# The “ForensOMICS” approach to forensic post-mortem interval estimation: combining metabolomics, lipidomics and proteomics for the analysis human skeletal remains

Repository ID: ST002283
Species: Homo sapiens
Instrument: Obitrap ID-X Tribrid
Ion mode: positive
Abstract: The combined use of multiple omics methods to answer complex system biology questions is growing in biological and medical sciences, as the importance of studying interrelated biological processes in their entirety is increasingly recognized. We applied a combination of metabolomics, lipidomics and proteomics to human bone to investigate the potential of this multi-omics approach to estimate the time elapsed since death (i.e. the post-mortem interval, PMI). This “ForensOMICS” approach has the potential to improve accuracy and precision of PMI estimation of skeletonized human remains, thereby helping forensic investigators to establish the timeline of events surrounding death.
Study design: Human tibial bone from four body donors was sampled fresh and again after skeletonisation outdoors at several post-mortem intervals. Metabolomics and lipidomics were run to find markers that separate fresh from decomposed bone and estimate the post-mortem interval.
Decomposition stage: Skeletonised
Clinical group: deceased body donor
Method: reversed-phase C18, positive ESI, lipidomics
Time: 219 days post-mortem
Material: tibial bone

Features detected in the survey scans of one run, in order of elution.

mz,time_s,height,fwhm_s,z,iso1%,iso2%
607.7632,404,4.2e5,9,-,-,-
713.0090,404,3.1e5,6,-,-,-
631.6128,404,2.5e5,5,1,59,-
460.3913,404,2.4e5,3,-,-,-
779.0480,404,2.0e5,41,-,-,-
681.1399,404,1.8e5,11,-,-,-
1037.7729,405,7.7e5,3,-,-,-
532.4694,405,7.6e5,6,1,35,-
728.5871,405,7.5e5,14,-,-,-
684.5609,405,6.9e5,7,-,-,-
1052.7643,405,6.8e5,3,-,-,-
866.0969,405,6.3e5,3,-,-,-
905.6942,405,6.2e5,4,1,32,-
554.4619,405,6.1e5,3,-,-,-
558.4164,405,5.9e5,3,-,-,-
1169.8515,405,5.8e5,14,-,-,-
924.1381,405,5.7e5,7,-,-,-
761.5463,405,5.3e5,4,-,-,-
817.6428,405,5.1e5,7,-,-,-
877.6637,405,4.8e5,5,-,-,-
582.5925,405,4.5e5,4,1,46,-
597.7506,405,4.3e5,3,-,-,-
965.7155,405,4.3e5,3,-,-,-
598.4878,405,4.2e5,3,-,-,-
538.5381,405,4.0e5,3,-,-,-
1141.8208,405,3.9e5,6,-,-,-
524.4157,405,3.7e5,7,-,-,-
568.4778,405,3.6e5,18,-,-,-
837.0886,405,3.5e5,7,-,-,-
568.4402,405,3.4e5,7,-,-,-
673.5278,405,3.3e5,8,-,-,-
789.6119,405,3.2e5,14,-,-,-
681.5775,405,3.1e5,5,-,-,-
598.4171,405,3.0e5,3,-,-,-
1185.8468,405,2.9e5,18,-,-,-
641.7765,405,2.9e5,8,-,-,-
783.5603,405,2.5e5,4,-,-,-
525.0426,405,2.4e5,23,-,-,-
739.5361,405,2.4e5,6,-,-,-
786.6457,405,2.4e5,6,-,-,-
583.7438,405,2.3e5,8,-,-,-
718.0235,405,2.3e5,10,-,-,-
908.6496,405,2.3e5,20,-,-,-
966.6926,405,2.3e5,10,-,-,-
848.6294,405,2.3e5,12,-,-,-
642.5141,405,2.3e5,7,-,-,-
608.0973,405,2.3e5,3,-,-,-
610.5757,405,2.2e5,3,-,-,-
686.5397,405,2.1e5,6,-,-,-
717.5903,405,2.1e5,2,-,-,-
946.6539,405,2.0e5,11,-,-,-
990.1783,405,1.9e5,9,-,-,-
602.9432,405,1.9e5,16,-,-,-
427.3570,405,1.8e5,5,-,-,-
646.4992,405,1.7e5,19,-,-,-
849.5967,405,1.7e5,8,-,-,-
700.5199,405,1.7e5,6,-,-,-
552.4983,407,2.7e5,3,-,-,-
578.5113,407,2.6e5,7,-,-,-
470.8522,407,2.4e5,13,-,-,-
514.3909,407,2.0e5,5,-,-,-
793.5644,407,1.9e5,9,-,-,-
534.4869,407,3.3e5,6,1,37,-
909.6194,407,1.7e5,12,-,-,-
700.5694,408,3.6e5,5,1,40,-
624.4171,408,2.0e5,5,-,-,-
519.3765,408,5.2e5,5,-,-,-
612.4267,408,5.1e5,4,-,-,-
416.3651,408,3.9e5,3,-,-,-
607.3907,408,3.9e5,5,-,-,-
757.0346,408,2.9e5,12,-,-,-
448.8393,408,2.6e5,3,-,-,-
467.4133,408,2.5e5,4,-,-,-
540.4994,408,2.3e5,5,-,-,-
643.4886,408,2.0e5,5,-,-,-
484.4114,408,2.0e5,10,-,-,-
520.3323,408,2.0e5,19,-,-,-
550.9202,408,1.9e5,30,-,-,-
558.4473,408,1.9e5,4,-,-,-
671.4624,408,1.7e5,3,-,-,-
836.5875,409,7.5e5,10,-,-,-
727.0244,409,6.6e5,15,-,-,-
524.3744,409,4.8e5,13,-,-,-
923.6363,409,4.6e5,4,-,-,-
710.5918,409,4.0e5,5,-,-,-
946.1519,409,3.9e5,8,-,-,-
718.5273,409,3.5e5,6,-,-,-
627.1016,409,3.2e5,14,-,-,-
735.0219,409,3.1e5,6,-,-,-
423.3875,409,2.9e5,9,-,-,-
395.3562,409,2.9e5,11,-,-,-
608.3935,409,2.6e5,3,-,-,-
512.5010,409,2.4e5,8,-,-,-
572.5240,411,4.0e5,5,-,-,-
1170.8548,411,2.3e5,6,-,-,-
522.4881,411,2.2e5,6,-,-,-
575.4124,411,2.0e5,3,-,-,-
554.0587,411,5.3e5,6,-,-,-
575.4564,411,3.7e5,5,-,-,-
1009.7418,411,3.5e5,10,-,-,-
640.5870,411,3.5e5,5,-,-,-
584.5606,411,2.7e5,5,1,56,-
915.5995,411,2.7e5,6,1,57,-
866.5986,411,2.5e5,10,-,-,-
576.4595,411,2.5e5,4,-,-,-
539.5026,411,2.4e5,7,-,-,-
1038.7754,411,2.2e5,19,-,-,-
938.6752,411,2.0e5,6,-,-,-
504.7017,411,2.0e5,3,-,-,-
613.0948,411,1.9e5,3,-,-,-
661.4874,411,1.8e5,5,-,-,-
710.1563,411,1.7e5,5,-,-,-
514.3917,411,1.7e5,14,-,-,-
745.5863,411,1.7e5,10,-,-,-
608.0975,411,1.7e5,4,-,-,-
872.6744,411,1.7e5,5,-,-,-
909.6204,411,1.6e5,5,-,-,-
558.4850,412,4.0e5,5,-,-,-
518.4927,412,4.7e5,5,1,42,-
729.5504,412,2.0e5,4,-,-,-
925.1407,412,1.7e5,9,-,-,-
563.7367,414,4.8e5,7,-,-,-
608.6081,414,5.5e5,6,1,53,-
568.7342,414,5.2e5,7,-,-,-
589.6021,414,3.9e5,5,-,-,-
888.1087,414,3.7e5,3,-,-,-
924.6404,414,3.0e5,5,-,-,-
572.4620,414,3.0e5,9,-,-,-
686.5044,414,2.7e5,10,-,-,-
552.4823,414,2.5e5,2,-,-,-
683.5002,414,2.2e5,6,-,-,-
695.5096,414,2.2e5,6,-,-,-
681.1402,414,1.9e5,4,-,-,-
641.7768,415,2.0e5,6,3,130,-
728.6544,416,7.7e5,6,1,53,14
591.4875,416,4.4e5,5,-,-,-
958.7694,416,2.6e5,6,-,-,-
648.4958,416,2.4e5,6,-,-,-
651.5667,418,6.1e5,6,1,38,-
556.5292,418,4.8e5,4,1,41,-
592.4912,418,2.5e5,5,-,-,-
642.5142,418,1.6e5,15,-,-,-
999.2880,419,7.5e5,5,1,72,52
998.2872,419,6.6e5,5,-,-,-
1026.3182,419,3.3e5,5,-,-,-
1028.3170,419,3.2e5,5,1,75,-
773.5854,419,2.0e5,4,-,-,-
1027.3187,421,4.1e5,6,-,-,-
967.6639,421,2.4e5,5,-,-,-
677.5820,421,2.3e5,5,-,-,-
710.5172,421,1.9e5,12,-,-,-
748.5689,421,1.9e5,20,-,-,-
656.4547,421,1.7e5,7,-,-,-
903.1288,421,1.7e5,3,-,-,-
678.5850,421,1.6e5,5,-,-,-
858.6014,422,7.4e5,2,-,-,-
491.3740,422,7.3e5,80,2,57,-
614.4474,422,5.4e5,2,-,-,-
549.0617,422,5.4e5,3,-,-,-
964.7131,422,5.3e5,3,-,-,-
788.6107,422,5.2e5,5,-,-,-
607.7632,422,5.1e5,4,-,-,-
832.6342,422,4.8e5,42,-,-,-
436.3632,422,4.4e5,9,-,-,-
629.4672,422,4.4e5,5,2,43,-
678.5063,422,4.3e5,5,1,46,-
640.5352,422,4.1e5,2,-,-,-
760.5403,422,3.9e5,9,-,-,-
651.1206,422,3.8e5,10,-,-,-
680.8056,422,3.6e5,4,-,-,-
566.5499,422,3.6e5,6,-,-,-
946.1522,422,3.5e5,2,-,-,-
665.7963,422,3.4e5,2,-,-,-
586.4500,422,3.1e5,5,-,-,-
696.5950,422,3.1e5,7,-,-,-
436.3997,422,3.0e5,3,-,-,-
635.6269,422,2.8e5,9,-,-,-
469.8624,422,2.7e5,3,-,-,-
804.5656,422,2.6e5,2,1,77,-
608.5247,422,2.5e5,2,-,-,-
394.3164,422,2.4e5,4,-,-,-
823.0736,422,2.4e5,6,-,-,-
484.3805,422,2.3e5,13,-,-,-
848.5915,422,2.2e5,7,-,-,-
453.3617,422,2.2e5,7,-,-,-
727.5260,422,2.0e5,5,-,-,-
685.5646,422,2.0e5,10,-,-,-
607.4558,422,2.0e5,7,-,-,-
790.5500,422,1.8e5,35,-,-,-
834.7029,422,1.8e5,4,-,-,-
461.3637,422,1.7e5,27,-,-,-
783.5671,422,1.7e5,11,-,-,-
650.5114,422,2.4e5,8,-,-,-
888.6119,424,1.6e5,28,-,-,-
779.6494,426,6.4e5,5,1,42,-
634.6237,426,5.6e5,6,-,-,-
695.5926,426,5.1e5,7,-,-,-
566.5137,426,4.5e5,5,1,53,-
682.5760,426,4.3e5,6,1,35,-
824.7070,426,3.2e5,5,-,-,-
825.7093,426,3.2e5,3,-,-,-
692.5120,426,2.9e5,7,-,-,-
569.5327,426,2.6e5,5,-,-,-
540.5498,426,2.6e5,6,-,-,-
627.4359,426,2.5e5,7,-,-,-
575.4125,426,2.4e5,6,-,-,-
693.5151,426,2.2e5,3,-,-,-
444.3326,426,2.1e5,55,-,-,-
780.5733,426,1.9e5,5,-,-,-
729.5538,426,1.9e5,10,-,-,-
619.5079,426,1.8e5,6,-,-,-
548.5031,426,4.5e5,5,1,43,-
568.5290,426,4.0e5,6,-,-,-
588.4973,426,3.3e5,5,-,-,-
676.5616,426,2.8e5,5,-,-,-
562.5185,426,2.4e5,8,-,-,-
469.4976,427,3.3e5,4,-,-,-
705.5238,427,7.0e5,6,-,-,-
512.5033,428,7.6e5,5,1,32,-
706.5267,428,6.2e5,5,1,33,-
806.5884,428,5.6e5,4,1,36,-
613.5441,428,5.3e5,6,1,46,-
369.3519,428,4.8e5,8,-,-,-
788.5865,428,4.7e5,4,-,-,-
644.6179,428,4.6e5,5,1,42,-
1140.8172,428,4.5e5,14,-,-,-
689.5586,428,3.7e5,5,1,28,-
819.2791,428,3.0e5,3,-,-,-
818.2780,428,2.8e5,5,-,-,-
578.5112,428,2.8e5,7,-,-,-
590.5105,428,2.6e5,5,-,-,-
745.5896,428,2.5e5,8,-,-,-
534.4855,428,2.4e5,6,1,38,-
503.5298,428,2.2e5,5,-,-,-
610.5762,428,2.1e5,3,-,-,-
936.6616,428,2.1e5,10,1,68,-
747.5999,428,2.1e5,7,-,-,-
434.3966,428,2.0e5,4,-,-,-
641.7770,428,1.9e5,5,-,-,-
589.4984,428,1.7e5,5,-,-,-
584.5604,428,1.6e5,3,-,-,-
966.6925,428,1.7e5,9,-,-,-
870.6047,430,5.2e5,5,-,-,-
635.5214,430,2.2e5,7,-,-,-
789.5902,430,1.9e5,3,-,-,-
528.4770,430,1.7e5,6,-,-,-
663.4767,430,7.4e5,5,1,42,-
972.7844,430,4.9e5,6,1,53,-
853.5780,430,2.5e5,4,-,-,-
564.5345,430,2.1e5,5,-,-,-
726.5483,431,6.2e5,3,1,73,-
487.3606,431,3.2e5,8,-,-,-
698.5134,431,1.8e5,5,-,-,-
848.6299,431,1.6e5,25,-,-,-
531.3863,431,3.8e5,6,-,-,-
575.4120,431,3.1e5,8,-,-,-
569.4531,431,2.9e5,5,-,-,-
707.4914,431,2.2e5,7,-,-,-
639.5665,431,2.1e5,8,-,-,-
630.4754,431,1.7e5,30,-,-,-
843.5821,432,8.0e5,11,-,-,-
585.4309,432,7.7e5,5,1,52,-
773.5870,432,4.9e5,7,-,-,-
739.5371,432,2.7e5,5,2,58,-
642.4438,432,2.6e5,17,-,-,-
651.4836,432,2.4e5,7,2,75,-
801.0609,432,2.2e5,9,-,-,-
378.3212,432,2.1e5,8,-,-,-
453.3618,432,2.0e5,4,-,-,-
664.6037,432,2.0e5,11,-,-,-
673.9978,432,1.9e5,8,-,-,-
683.4987,432,1.7e5,15,-,-,-
762.6234,432,1.7e5,3,-,-,-
617.4614,432,1.6e5,18,-,-,-
464.3733,433,6.4e5,38,1,43,-
660.6394,433,6.0e5,5,1,58,-
901.6237,433,5.6e5,9,-,-,-
689.5234,433,4.8e5,10,1,29,-
949.7210,433,4.7e5,17,-,-,-
638.9724,433,4.4e5,5,-,-,-
643.5283,433,4.4e5,5,-,-,-
597.7506,433,3.3e5,5,-,-,-
438.3426,433,3.3e5,67,-,-,-
629.5021,433,3.0e5,10,-,-,-
514.3754,433,2.3e5,20,-,-,-
906.6976,433,2.1e5,29,-,-,-
698.5926,433,2.0e5,4,-,-,-
656.5820,433,1.7e5,5,-,-,-
815.0765,434,3.4e5,9,-,-,-
805.5724,434,2.7e5,5,-,-,-
598.4520,434,2.6e5,8,-,-,-
473.3449,434,1.6e5,9,-,-,-
619.4383,434,1.8e5,8,-,-,-
687.5429,435,3.5e5,9,-,-,-
636.7795,438,6.0e5,3,-,-,-
379.3615,438,2.9e5,14,-,-,-
624.9565,438,2.5e5,19,-,-,-
989.6760,438,1.9e5,6,-,-,-
570.5448,438,5.9e5,6,-,-,-
583.4095,438,3.6e5,9,-,-,-
834.7025,438,3.3e5,4,1,65,-
719.6058,438,2.8e5,6,-,-,-
875.5600,438,2.8e5,4,-,-,-
600.5190,438,2.5e5,5,-,-,-
806.6710,438,2.0e5,6,-,-,-
853.5781,439,4.7e5,4,1,50,-
576.4954,439,4.5e5,5,1,39,-
512.5032,439,3.0e5,6,-,-,-
626.4754,439,2.4e5,6,-,-,-
384.2960,439,1.8e5,10,-,-,-
924.6573,439,4.5e5,7,1,73,-
744.5847,439,3.8e5,37,-,-,-
713.0088,439,3.5e5,6,-,-,-
494.5294,439,3.0e5,6,1,52,-
593.5499,439,2.8e5,4,-,-,-
634.5553,439,2.5e5,7,-,-,-
642.4781,439,2.3e5,20,-,-,-
484.3809,439,1.9e5,9,-,-,-
678.5421,439,1.8e5,3,-,-,-
641.7764,439,1.7e5,10,-,-,-
750.6232,440,7.6e5,7,1,51,20
583.0750,440,4.8e5,4,-,-,-
778.5807,440,2.4e5,5,-,-,-
564.0711,440,2.0e5,17,-,-,-
631.4506,440,1.8e5,6,-,-,-
738.5870,440,1.7e5,4,-,-,-
756.5976,441,6.6e5,5,1,53,18
654.5296,441,4.6e5,6,1,43,-
692.5212,441,4.1e5,7,-,-,-
822.5719,441,3.5e5,18,-,-,-
677.5584,441,2.4e5,6,-,-,-
604.4929,441,1.9e5,6,-,-,-
534.0520,442,7.6e5,12,-,-,-
391.3420,442,2.3e5,5,-,-,-
759.6328,442,2.1e5,5,-,-,-
394.3163,442,1.8e5,11,-,-,-
1168.8476,442,7.8e5,20,-,-,-
682.9983,442,6.1e5,7,-,-,-
878.6392,442,5.6e5,9,-,-,-
1096.7903,442,5.0e5,9,1,58,-
509.6982,442,4.1e5,7,-,-,-
864.6241,442,3.2e5,10,-,-,-
480.3894,442,3.0e5,8,-,-,-
833.6374,442,2.7e5,20,-,-,-
994.7505,442,2.7e5,6,-,-,-
1038.7761,442,2.2e5,7,-,-,-
693.5239,442,2.1e5,6,-,-,-
794.5923,442,1.8e5,6,-,-,-
966.6929,442,1.8e5,9,-,-,-
550.5190,442,1.7e5,12,-,-,-
522.5967,443,8.1e5,5,1,37,-
821.5689,443,7.0e5,25,-,-,-
621.7695,443,6.6e5,7,1,26,-
612.5186,443,5.7e5,5,1,43,-
815.6621,443,5.2e5,5,-,-,-
771.0506,443,5.1e5,8,-,-,-
510.3998,443,3.9e5,15,1,49,-
568.7340,443,3.9e5,6,3,77,-
497.4240,443,3.7e5,6,-,-,-
734.4887,443,3.6e5,3,-,-,-
690.9958,443,3.4e5,8,-,-,-
921.6892,443,3.4e5,8,-,-,-
585.4402,443,2.9e5,9,-,-,-
1053.7675,443,2.9e5,12,-,-,-
514.4230,443,2.8e5,7,-,-,-
946.6530,443,2.8e5,11,-,-,-
647.4585,443,2.5e5,4,-,-,-
564.4768,443,2.5e5,6,-,-,-
469.8624,443,2.3e5,43,-,-,-
680.8052,443,2.1e5,10,-,-,-
781.6152,443,2.0e5,3,-,-,-
492.8650,443,1.9e5,18,-,-,-
578.7467,443,1.9e5,10,-,-,-
798.5997,443,1.8e5,6,-,-,-
492.4544,443,1.8e5,11,-,-,-
578.4128,443,7.0e5,3,-,-,-
538.5187,443,5.9e5,7,-,-,-
570.4198,443,4.7e5,48,-,-,-
622.4391,443,4.0e5,16,-,-,-
572.9329,443,3.1e5,9,-,-,-
668.9827,443,2.8e5,15,-,-,-
396.4200,443,2.8e5,6,-,-,-
558.4850,443,2.6e5,5,-,-,-
910.1225,443,2.4e5,17,-,-,-
510.3654,443,2.2e5,9,-,-,-
484.3806,444,2.1e5,14,-,-,-
775.2527,444,1.9e5,3,-,-,-
782.5659,445,4.3e5,5,1,69,-
525.0423,445,2.5e5,6,-,-,-
592.5268,445,2.0e5,5,-,-,-
690.5262,445,1.8e5,4,-,-,-
808.5814,445,4.2e5,9,-,-,-
583.7440,445,2.2e5,40,-,-,-
753.5872,445,2.1e5,6,1,53,-
514.3917,445,1.8e5,11,-,-,-
548.5203,445,1.7e5,6,-,-,-
794.5558,446,3.3e5,6,-,-,-
539.5219,446,3.1e5,6,-,-,-
460.3911,446,3.0e5,5,-,-,-
571.5484,446,2.9e5,6,-,-,-
